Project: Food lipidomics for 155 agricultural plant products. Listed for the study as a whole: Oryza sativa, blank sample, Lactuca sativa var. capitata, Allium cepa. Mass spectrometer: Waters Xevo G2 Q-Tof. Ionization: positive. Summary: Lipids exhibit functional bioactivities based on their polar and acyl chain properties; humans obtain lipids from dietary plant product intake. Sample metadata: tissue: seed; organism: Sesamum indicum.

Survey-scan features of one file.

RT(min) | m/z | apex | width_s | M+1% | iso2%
7.01 | 866.745 | 9.5e2 | 9 | - | -
7.01 | 119.089 | 4.1e2 | 7 | - | -
7.02 | 880.742 | 7.0e2 | 2 | - | -
7.03 | 708.658 | 6.2e2 | 6 | - | -
7.03 | 904.787 | 5.1e2 | 6 | - | -
7.03 | 449.348 | 4.6e2 | 10 | - | -
7.04 | 869.726 | 7.4e2 | 7 | 66 | -
7.04 | 156.117 | 5.0e2 | 6 | - | -
7.04 | 226.181 | 4.1e2 | 7 | - | -
7.05 | 228.200 | 1.4e3 | 11 | - | -
7.05 | 293.193 | 6.2e2 | 6 | - | -
7.05 | 889.787 | 4.9e2 | 8 | - | -
7.07 | 906.782 | 1.1e3 | 4 | - | -
7.07 | 670.631 | 9.8e2 | 7 | 64 | -
7.07 | 900.762 | 8.3e2 | 8 | - | -
7.07 | 519.295 | 6.5e2 | 18 | - | -
7.08 | 207.158 | 6.0e2 | 12 | - | -
7.08 | 939.707 | 5.8e2 | 7 | - | -
7.08 | 944.823 | 5.3e2 | 11 | - | -
7.10 | 923.758 | 8.6e2 | 9 | - | -
7.10 | 899.765 | 8.3e2 | 5 | - | -
7.10 | 986.846 | 5.5e2 | 8 | - | -
7.10 | 960.823 | 5.4e2 | 6 | - | -
7.10 | 697.645 | 4.1e2 | 5 | - | -
7.11 | 906.799 | 1.3e3 | 6 | - | -
7.11 | 916.685 | 6.2e2 | 8 | - | -
7.13 | 149.936 | 1.6e3 | 5 | - | -
7.13 | 933.774 | 1.3e3 | 6 | - | -
7.13 | 906.762 | 6.2e2 | 6 | - | -
7.13 | 938.729 | 5.9e2 | 10 | - | -
7.13 | 855.735 | 4.2e2 | 13 | - | -
7.15 | 933.696 | 1.4e3 | 9 | 43 | -
7.15 | 893.786 | 1.1e3 | 12 | - | -
7.15 | 927.775 | 1.0e3 | 16 | - | -
7.15 | 371.313 | 9.0e2 | 5 | - | -
7.15 | 919.708 | 5.7e2 | 7 | - | -
7.15 | 393.287 | 4.8e2 | 14 | - | -
7.15 | 856.744 | 4.5e2 | 10 | - | -
7.15 | 130.160 | 4.2e2 | 9 | - | -
7.18 | 922.752 | 1.4e3 | 7 | - | -
7.18 | 926.787 | 9.2e2 | 11 | - | -
7.18 | 937.750 | 9.0e2 | 11 | 65 | -
7.18 | 928.796 | 6.2e2 | 5 | - | -
7.18 | 934.686 | 5.0e2 | 8 | - | -
7.18 | 198.162 | 4.6e2 | 16 | - | -
7.18 | 940.809 | 4.5e2 | 9 | - | -
7.20 | 881.753 | 1.2e3 | 9 | - | -
7.20 | 882.760 | 1.1e3 | 11 | - | -
7.20 | 905.795 | 9.9e2 | 9 | - | -
7.20 | 901.743 | 8.9e2 | 7 | - | -
7.20 | 171.133 | 5.8e2 | 9 | - | -
7.22 | 228.194 | 1.6e3 | 10 | - | -
7.22 | 904.784 | 9.5e2 | 7 | - | -
7.22 | 942.805 | 8.8e2 | 8 | - | -
7.22 | 449.340 | 8.1e2 | 17 | - | -
7.22 | 237.175 | 6.2e2 | 16 | - | -
7.23 | 862.745 | 1.2e3 | 7 | - | -
7.23 | 846.291 | 1.1e3 | 4 | 63 | 62
7.25 | 444.409 | 7.8e2 | 11 | - | -
7.25 | 338.341 | 6.0e2 | 27 | - | -
7.25 | 433.328 | 5.8e2 | 7 | - | -
7.25 | 267.148 | 4.2e2 | 13 | - | -
7.25 | 230.250 | 3.6e2 | 5 | - | -
7.26 | 866.783 | 8.5e2 | 7 | - | -
7.26 | 762.660 | 5.7e2 | 6 | - | -
7.26 | 393.293 | 4.4e2 | 7 | - | -
7.27 | 114.092 | 1.0e3 | 3 | - | -
7.27 | 923.739 | 5.5e2 | 4 | - | -
7.27 | 477.360 | 5.0e2 | 5 | - | -
7.28 | 103.115 | 9.8e2 | 21 | - | -
7.28 | 881.771 | 8.5e2 | 6 | - | -
7.28 | 934.812 | 4.4e2 | 2 | - | -
7.29 | 723.659 | 8.4e2 | 5 | - | -
7.29 | 195.121 | 5.7e2 | 7 | - | -
7.29 | 937.717 | 4.8e2 | 5 | - | -
7.29 | 763.659 | 4.3e2 | 11 | - | -
7.30 | 920.721 | 7.0e2 | 7 | - | -
7.30 | 712.639 | 5.7e2 | 6 | 68 | -
7.30 | 428.375 | 4.7e2 | 7 | - | -
7.31 | 427.379 | 1.5e3 | 16 | 35 | -
7.31 | 399.352 | 1.5e3 | 19 | - | -
7.31 | 936.805 | 7.0e2 | 5 | - | -
7.31 | 101.061 | 5.5e2 | 4 | - | -
7.31 | 166.961 | 4.2e2 | 5 | - | -
7.31 | 875.762 | 3.6e2 | 11 | 79 | -
7.32 | 517.298 | 6.9e2 | 13 | - | -
7.32 | 151.101 | 6.6e2 | 10 | - | -
7.32 | 167.035 | 6.1e2 | 14 | - | -
7.32 | 895.813 | 5.6e2 | 9 | - | -
7.32 | 199.169 | 5.2e2 | 16 | - | -
7.32 | 724.691 | 4.4e2 | 8 | - | -
7.32 | 139.051 | 4.3e2 | 6 | - | -
7.34 | 156.142 | 4.1e2 | 7 | - | -
7.34 | 421.331 | 3.6e2 | 4 | - | -
7.34 | 726.662 | 3.5e2 | 4 | - | -
7.35 | 449.332 | 8.9e2 | 8 | - | -
7.35 | 156.113 | 6.2e2 | 8 | - | -
7.35 | 309.227 | 4.6e2 | 9 | - | -
7.36 | 371.314 | 9.0e2 | 18 | - | -
7.36 | 945.865 | 8.0e2 | 7 | - | -
